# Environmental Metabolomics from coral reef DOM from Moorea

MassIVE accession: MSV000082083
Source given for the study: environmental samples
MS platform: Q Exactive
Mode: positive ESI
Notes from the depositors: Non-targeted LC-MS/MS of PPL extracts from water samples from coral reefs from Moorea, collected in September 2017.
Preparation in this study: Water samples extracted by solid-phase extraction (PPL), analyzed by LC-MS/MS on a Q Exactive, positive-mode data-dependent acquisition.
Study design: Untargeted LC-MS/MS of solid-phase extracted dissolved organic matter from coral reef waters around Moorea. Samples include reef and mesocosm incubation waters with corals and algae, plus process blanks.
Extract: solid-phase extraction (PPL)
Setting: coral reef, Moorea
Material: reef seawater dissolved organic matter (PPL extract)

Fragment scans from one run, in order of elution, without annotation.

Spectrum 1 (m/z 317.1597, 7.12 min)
129.0183 : 100
143.0340 : 94
171.0290 : 81
157.0134 : 70
139.0026 : 56
185.0811 : 51
299.1483 : 45
153.0184 : 40
183.0654 : 34
227.0913 : 15
213.0753 : 13
101.0235 : 13
119.0341 : 11
271.1693 : 10
169.1014 : 9
257.1568 : 9
107.0860 : 9
157.1014 : 9
183.1168 : 8
225.0747 : 8
119.0856 : 8
105.0700 : 8

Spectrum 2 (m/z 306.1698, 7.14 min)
289.1434 : 100
225.1278 : 32
271.1328 : 27
243.1382 : 26
221.1539 : 15
93.0700 : 11
151.0755 : 9
193.1589 : 9
239.1645 : 9
207.1172 : 8
147.0441 : 8
197.1328 : 7
215.1433 : 7
306.1720 : 7
105.0700 : 6
81.0701 : 6
143.0857 : 4

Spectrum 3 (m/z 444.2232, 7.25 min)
377.1597 : 100
395.1761 : 82
317.1384 : 74
331.1544 : 72
349.1654 : 71
409.1898 : 71
345.1334 : 67
271.1331 : 66
299.1277 : 65
395.1239 : 64
289.1436 : 63
127.0758 : 62
381.1918 : 59
363.1432 : 57
335.1492 : 56
359.1496 : 50
275.1282 : 50
257.1188 : 49
99.0441 : 49
205.0855 : 47
289.1077 : 46
229.1227 : 46

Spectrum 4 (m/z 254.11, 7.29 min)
208.0719 : 100
180.0405 : 35

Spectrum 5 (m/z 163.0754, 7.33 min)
105.0336 : 100
163.0755 : 31

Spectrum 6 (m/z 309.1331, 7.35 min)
231.1018 : 100
291.1228 : 61
309.1317 : 55
217.0864 : 54
263.1275 : 48
197.0808 : 46
203.1068 : 42
259.0964 : 41
195.1014 : 41
189.0911 : 40
199.0755 : 39
249.1112 : 39
277.1074 : 29
217.1219 : 29
231.1370 : 26
175.0759 : 26
291.1586 : 25
277.1437 : 24
161.0965 : 23
143.0856 : 23
119.0856 : 23
171.0802 : 22

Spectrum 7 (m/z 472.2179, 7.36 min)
423.1597 : 100
377.1590 : 93
405.1532 : 89
437.1771 : 81
345.1334 : 70
317.1391 : 68
327.1229 : 66
391.1336 : 64
117.0547 : 63
285.1123 : 61
373.1274 : 60
363.1443 : 56
455.1887 : 54
257.1183 : 53
391.1786 : 53
119.0855 : 52
115.0754 : 51
303.1223 : 51
271.1331 : 50
359.1491 : 49
313.1066 : 49
447.3453 : 49

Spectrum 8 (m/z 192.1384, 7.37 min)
192.1384 : 100
119.0493 : 78
100.0758 : 16
91.0543 : 3

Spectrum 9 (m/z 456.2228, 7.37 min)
99.0441 : 100
361.1652 : 80
421.1852 : 71
389.1601 : 66
407.1708 : 63
101.0598 : 63
343.1542 : 57
403.1712 : 49
301.1436 : 47
89.0599 : 47
329.1385 : 46
439.2010 : 45
447.3476 : 43
371.1489 : 41
287.1281 : 39
347.1494 : 38
283.1332 : 37
315.1594 : 36
393.1962 : 35
255.1380 : 35
375.1791 : 34
311.1279 : 33

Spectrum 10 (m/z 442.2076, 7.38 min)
393.1528 : 100
347.1489 : 90
407.1622 : 71
375.1407 : 64
287.1277 : 63
315.1223 : 62
329.1379 : 55
425.1794 : 49
333.1326 : 49
407.2080 : 48
375.1846 : 46
379.1750 : 45
365.1590 : 45
329.1744 : 44
273.1121 : 42
227.1072 : 42
361.1646 : 42
241.1231 : 39
269.1168 : 39
231.1017 : 37
173.0961 : 36
301.1433 : 36

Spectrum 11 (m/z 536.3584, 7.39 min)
536.3590 : 100
110.0965 : 53
518.3476 : 16
448.3430 : 13
430.3300 : 5
500.3370 : 4
93.0698 : 4
81.0700 : 4
109.0650 : 4
501.2149 : 4
135.0809 : 3
91.0543 : 3
447.3476 : 3
119.0857 : 3
81.0338 : 2
113.0600 : 2
95.0855 : 2
107.0857 : 2
105.0700 : 2
95.0491 : 2
161.0963 : 2
469.1821 : 2

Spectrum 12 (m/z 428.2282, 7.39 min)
393.1965 : 100
361.1654 : 100
333.1704 : 96
315.1592 : 93
379.1761 : 92
333.1328 : 92
379.1382 : 90
301.1435 : 78
393.1469 : 73
273.1127 : 72
361.1273 : 71
89.0598 : 70
365.1586 : 70
375.1808 : 69
347.1865 : 67
343.1550 : 66
351.1438 : 64
301.1069 : 63
319.1545 : 61
283.1333 : 58
273.1487 : 56
305.1385 : 55

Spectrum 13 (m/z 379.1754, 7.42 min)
379.1742 : 100
347.1494 : 30
301.1435 : 27
283.1334 : 24
255.1381 : 24
361.1636 : 23
273.1486 : 23
157.1010 : 23
241.1224 : 22
287.1279 : 22
329.1378 : 21
319.1545 : 21
227.1073 : 21
315.1591 : 20
259.1329 : 20
269.1172 : 19
145.1016 : 19
95.0857 : 18
171.1163 : 18
173.0962 : 18
119.0858 : 17
227.1424 : 17

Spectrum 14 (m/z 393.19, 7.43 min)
393.1911 : 100
315.1591 : 46
375.1806 : 45
297.1486 : 41
343.1545 : 37
361.1660 : 37
199.1115 : 34
173.0966 : 33
135.0806 : 32
269.1526 : 32
241.1230 : 31
145.1013 : 30
183.1169 : 30
361.1245 : 30
227.1072 : 30
119.0855 : 29
333.1705 : 29
187.1120 : 28
301.1428 : 27
109.0651 : 27
93.0700 : 27
171.1168 : 27

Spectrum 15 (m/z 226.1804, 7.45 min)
226.1804 : 100
208.1698 : 50
180.1747 : 14
110.0967 : 4
138.0914 : 4
162.0079 : 3
83.0857 : 3
84.9598 : 3
198.1858 : 2
144.1749 : 2

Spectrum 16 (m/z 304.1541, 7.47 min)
287.1276 : 100
223.1122 : 70
147.0442 : 53
241.1225 : 38
269.1171 : 37
149.0599 : 11
173.0599 : 5
197.1325 : 5
208.0885 : 4

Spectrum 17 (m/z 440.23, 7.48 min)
405.1942 : 100
391.1795 : 92
373.1672 : 90
345.1701 : 80
327.1593 : 61
313.1428 : 58
387.1785 : 56
359.1860 : 55
299.1274 : 53
267.1391 : 53
345.1325 : 53
423.2095 : 52
331.1531 : 50
299.1636 : 46
363.1423 : 45
285.1482 : 45
317.1381 : 43
161.0964 : 42
377.1994 : 42
271.1322 : 42
405.1515 : 41
355.1521 : 41

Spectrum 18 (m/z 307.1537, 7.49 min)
165.0548 : 100
307.1539 : 73
121.0284 : 59
229.1227 : 37
247.1327 : 34
289.1441 : 33
85.0649 : 30
187.1118 : 29
289.1802 : 29
173.0964 : 27
119.0855 : 24
159.1172 : 24
145.1014 : 23
275.1290 : 22
105.0699 : 22
173.1323 : 21
107.0855 : 20
201.1275 : 20
201.0909 : 20
215.1069 : 20
233.1176 : 20
261.1493 : 19

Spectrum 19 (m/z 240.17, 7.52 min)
164.0789 : 100
106.0369 : 85
105.0336 : 73
163.0756 : 35

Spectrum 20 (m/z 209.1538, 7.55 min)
209.1537 : 100
149.0963 : 34
93.0700 : 24
121.1013 : 23
149.1328 : 23
107.0856 : 20
181.1588 : 14
121.0650 : 12
135.0806 : 11
191.1433 : 10
177.0911 : 10
131.0858 : 10
84.9598 : 10
165.0911 : 9
137.0962 : 8
135.1168 : 8
180.1145 : 7
133.1013 : 7
149.0601 : 7
163.1122 : 6
149.0422 : 5
177.1271 : 5

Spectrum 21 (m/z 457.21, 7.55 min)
457.2053 : 100
397.1841 : 34
325.1262 : 13
385.1479 : 6
313.1255 : 5
253.0685 : 2
197.0788 : 2
223.0581 : 1
343.1373 : 1

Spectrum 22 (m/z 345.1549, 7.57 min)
129.0184 : 100
185.0811 : 52
203.0915 : 19
157.0135 : 19
115.0755 : 13
201.0758 : 10
303.1436 : 10
139.0028 : 8
217.0349 : 5
147.0290 : 5

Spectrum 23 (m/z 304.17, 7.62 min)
223.1122 : 100
287.1273 : 95
269.1173 : 87
175.0157 : 75
147.0442 : 63
231.0785 : 61
241.1226 : 50
197.1328 : 13
149.0599 : 12
251.1066 : 7
208.0883 : 5
225.1278 : 5
197.0963 : 5
173.0599 : 5
177.0913 : 4

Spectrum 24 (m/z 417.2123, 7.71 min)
157.0134 : 100
115.0755 : 56
129.0183 : 47
139.0027 : 42
211.0604 : 41
357.1916 : 24
185.0811 : 23
183.0654 : 10
267.1224 : 8
127.1119 : 7
399.2034 : 7
175.0239 : 6
213.0757 : 5
111.0077 : 5

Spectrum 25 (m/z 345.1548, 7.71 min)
157.0134 : 100
129.0183 : 98
185.0810 : 49
139.0027 : 46
285.1330 : 18
203.0914 : 17
115.0754 : 11
303.1436 : 10
201.0757 : 9
113.0234 : 8
213.0758 : 8
211.0603 : 8
111.0077 : 6
183.0653 : 5
217.0346 : 5
147.0289 : 4

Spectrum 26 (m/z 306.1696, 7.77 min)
289.1434 : 100
243.1381 : 61
151.0755 : 43
225.1278 : 34
271.1330 : 33
93.0700 : 23
207.1171 : 11
197.1326 : 10
105.0700 : 9
107.0857 : 9
147.0442 : 8
306.1724 : 7
199.1485 : 6
81.0702 : 6
121.0650 : 5
143.0856 : 5
123.0806 : 5
149.0600 : 4

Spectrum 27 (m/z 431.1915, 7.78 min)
87.0442 : 100
149.0236 : 66
157.0134 : 58
207.0654 : 50
139.0027 : 25
371.1714 : 19
240.1752 : 15
107.0856 : 8
95.0855 : 7
109.0649 : 7
109.1013 : 7
141.0912 : 7
163.0756 : 7
133.1014 : 7
135.0803 : 7
159.1019 : 6
229.1227 : 6
145.1013 : 6
121.1012 : 6
93.0699 : 6
105.0697 : 6
147.1170 : 5

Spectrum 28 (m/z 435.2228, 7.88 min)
115.0754 : 100
129.0182 : 19
157.0133 : 19
185.0809 : 10
285.1331 : 9
139.0026 : 8
211.0602 : 4

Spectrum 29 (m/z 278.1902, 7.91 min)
278.1903 : 100
169.0861 : 23
229.1073 : 16
215.0917 : 9
109.0650 : 2
233.1020 : 2
166.0735 : 1
187.0963 : 1

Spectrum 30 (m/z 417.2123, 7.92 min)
157.0134 : 100
115.0755 : 60
139.0027 : 39
211.0603 : 30
357.1917 : 21
129.0184 : 10
267.1219 : 7
213.0754 : 5
285.1331 : 5
399.2051 : 5
185.0813 : 4
175.0245 : 4

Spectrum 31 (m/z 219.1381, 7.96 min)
163.0755 : 100
219.1382 : 54
121.0648 : 40
159.1170 : 7
135.0805 : 6
93.0699 : 4
159.0809 : 4

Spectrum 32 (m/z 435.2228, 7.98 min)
115.0754 : 100
129.0183 : 24
157.0133 : 13
185.0810 : 10
183.0654 : 7
139.0027 : 5

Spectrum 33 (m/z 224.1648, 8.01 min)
224.1648 : 100
206.1542 : 62
164.1070 : 21
178.1227 : 4
152.1072 : 4
163.0994 : 3
150.0909 : 3

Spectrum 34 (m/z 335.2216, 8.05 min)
317.2108 : 100
335.2217 : 58
305.2110 : 52
299.1998 : 49
243.1381 : 46
173.1326 : 43
219.1383 : 35
205.1226 : 33
217.1226 : 28
171.1170 : 27
95.0856 : 26
159.1170 : 24
81.0701 : 22
119.0856 : 22
199.1484 : 21
167.0707 : 20
133.1012 : 19
185.1325 : 19
157.1014 : 19
187.1118 : 17
281.1899 : 17
109.1013 : 16

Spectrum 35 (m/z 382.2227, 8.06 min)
347.1859 : 100
365.1965 : 58
301.1790 : 27
319.1909 : 21
273.1851 : 20
291.1945 : 14
287.1642 : 14
305.1379 : 13
329.1742 : 13
365.1580 : 12
333.1701 : 12
245.1181 : 11
315.1594 : 10
217.1230 : 10
147.1172 : 10
283.1695 : 10
101.0599 : 10
269.1547 : 9
287.1279 : 9
333.1330 : 9
319.1542 : 9
125.0599 : 8

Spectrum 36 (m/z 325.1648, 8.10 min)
233.1174 : 100
137.0598 : 90
205.1226 : 49
251.1278 : 41
167.0705 : 38
257.1174 : 25
275.1279 : 25
177.0912 : 23
215.1069 : 20
127.0754 : 20
293.1382 : 19
99.0805 : 18
229.1227 : 17
187.1118 : 16
109.0649 : 16
139.0755 : 14
115.0754 : 12
97.0649 : 12
247.1330 : 11
297.0317 : 10
81.0701 : 10
125.0598 : 10

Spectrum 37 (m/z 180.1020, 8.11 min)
180.1019 : 100
152.0707 : 88
137.0472 : 27
165.0786 : 25
120.0444 : 6

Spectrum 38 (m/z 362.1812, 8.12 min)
155.0704 : 100
259.1172 : 17
345.1550 : 16
87.0442 : 13
241.1071 : 11
173.0814 : 8
143.0700 : 4

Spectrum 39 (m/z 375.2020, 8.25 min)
157.0134 : 100
139.0028 : 68
213.0760 : 17
175.0240 : 10
211.0604 : 8
285.1335 : 5
111.0078 : 5

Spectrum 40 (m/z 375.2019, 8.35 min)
157.0135 : 100
139.0028 : 55
213.0761 : 13
175.0241 : 9

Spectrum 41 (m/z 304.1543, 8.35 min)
147.0443 : 100
287.1279 : 70
241.1227 : 57
223.1123 : 52
269.1174 : 23
149.0600 : 10
173.0599 : 4

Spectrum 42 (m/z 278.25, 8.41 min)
233.1903 : 100
278.2489 : 54
163.1119 : 4

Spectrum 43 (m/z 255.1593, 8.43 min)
195.1382 : 100
109.1014 : 18
139.0755 : 14
149.1327 : 12
151.1484 : 12
167.1432 : 9
255.1596 : 8
137.0963 : 7
95.0856 : 5
125.0962 : 5
135.0806 : 5
191.1433 : 4

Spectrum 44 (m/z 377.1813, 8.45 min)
115.0755 : 100
143.0341 : 27
129.0184 : 25
171.0290 : 17
185.0811 : 15
139.0027 : 11
157.0134 : 9
101.0235 : 5

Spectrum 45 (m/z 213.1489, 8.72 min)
127.0756 : 100
195.1383 : 52
213.1479 : 14
139.0756 : 13
83.0858 : 6
109.0650 : 5
81.0701 : 4
171.1382 : 4
111.0805 : 4

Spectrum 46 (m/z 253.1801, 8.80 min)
217.1591 : 100
235.1695 : 68
85.0650 : 63
133.1013 : 54
175.1484 : 48
119.0857 : 47
107.0857 : 45
159.1171 : 42
121.1013 : 41
93.0700 : 32
147.1169 : 30
113.0598 : 30
199.1484 : 30
95.0857 : 29
179.1070 : 27
177.1277 : 25
105.0700 : 25
81.0701 : 24
109.1014 : 23
203.1434 : 22
221.1535 : 22
173.1327 : 21

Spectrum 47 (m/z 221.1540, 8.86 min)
95.0493 : 100
221.1537 : 36
203.1435 : 22
119.0856 : 15
161.0963 : 15
161.1327 : 14
185.1328 : 13
93.0700 : 12
133.1013 : 12
105.0701 : 10
145.1014 : 10
107.0857 : 10
121.1014 : 9
163.1120 : 8
95.0856 : 8
147.0805 : 8
147.1168 : 8
143.0856 : 7
175.1483 : 7
159.1173 : 7
177.1272 : 6
81.0702 : 6

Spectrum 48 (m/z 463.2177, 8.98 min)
101.0598 : 100
129.0183 : 15
115.0755 : 11
185.0813 : 6

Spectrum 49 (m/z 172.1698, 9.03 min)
172.1698 : 100
88.0758 : 21
102.0914 : 11
116.1071 : 3
85.1013 : 1
100.0758 : 1

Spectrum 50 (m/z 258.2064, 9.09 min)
226.1804 : 100
180.1748 : 23
163.1483 : 20
181.1587 : 10
81.0701 : 9
173.1326 : 8
107.0856 : 7
83.0857 : 7
95.0856 : 7
121.1012 : 6
97.1012 : 5
208.1698 : 5
198.1853 : 4

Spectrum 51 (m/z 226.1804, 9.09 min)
226.1805 : 100
180.1748 : 67
163.1482 : 33
81.0701 : 28
162.0075 : 25
95.0856 : 21
84.9598 : 20
83.0857 : 17
107.0857 : 16
121.1013 : 15
97.1012 : 15
173.1328 : 11
93.0700 : 10
143.9974 : 9
181.1590 : 9
198.1850 : 9
97.0649 : 9
208.1695 : 8
91.0543 : 8
111.0803 : 7
79.0543 : 7
124.1122 : 7

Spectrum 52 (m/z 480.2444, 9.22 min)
101.0598 : 100
115.0754 : 53
129.0183 : 10
185.0810 : 6
157.0133 : 5

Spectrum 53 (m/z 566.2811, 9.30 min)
155.0705 : 100
87.0443 : 29
259.1179 : 22
173.0812 : 19
101.0598 : 12
291.1440 : 11
241.1070 : 10
119.0704 : 10
187.1331 : 9
205.1074 : 9
377.1812 : 7
345.1564 : 6
187.0973 : 5

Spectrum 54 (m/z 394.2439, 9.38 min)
129.0182 : 100
185.0809 : 79
157.0132 : 14
259.1539 : 13
341.1961 : 11
359.2067 : 7
139.0026 : 6
183.0653 : 4

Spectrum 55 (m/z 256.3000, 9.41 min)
256.2999 : 100
144.1748 : 14

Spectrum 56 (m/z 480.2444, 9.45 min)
101.0597 : 100
115.0754 : 48
285.1330 : 11
157.0132 : 9
385.1859 : 8
139.0025 : 5
113.0233 : 4

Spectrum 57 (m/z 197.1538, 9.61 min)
197.1538 : 100
123.0806 : 15
127.0755 : 15
95.0856 : 13
151.1484 : 8
109.1014 : 7
81.0701 : 7
109.0650 : 7
141.0911 : 5
97.1013 : 5
83.0857 : 5
179.1069 : 3
83.0493 : 3
137.0962 : 2
137.0600 : 2
179.1431 : 2
123.1167 : 2
107.0856 : 2
135.1168 : 2
133.1010 : 2
126.0677 : 2
85.0649 : 1

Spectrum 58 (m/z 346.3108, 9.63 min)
346.3099 : 100
233.1901 : 22
114.1278 : 15
177.1275 : 10
121.0649 : 5
328.3000 : 2
91.0543 : 1

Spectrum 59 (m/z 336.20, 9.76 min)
129.0182 : 100
185.0808 : 97
143.0339 : 40
217.1071 : 20
259.1539 : 6
101.0233 : 5
139.0026 : 4

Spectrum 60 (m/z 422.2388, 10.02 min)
101.0598 : 100
129.0184 : 14
185.0811 : 11
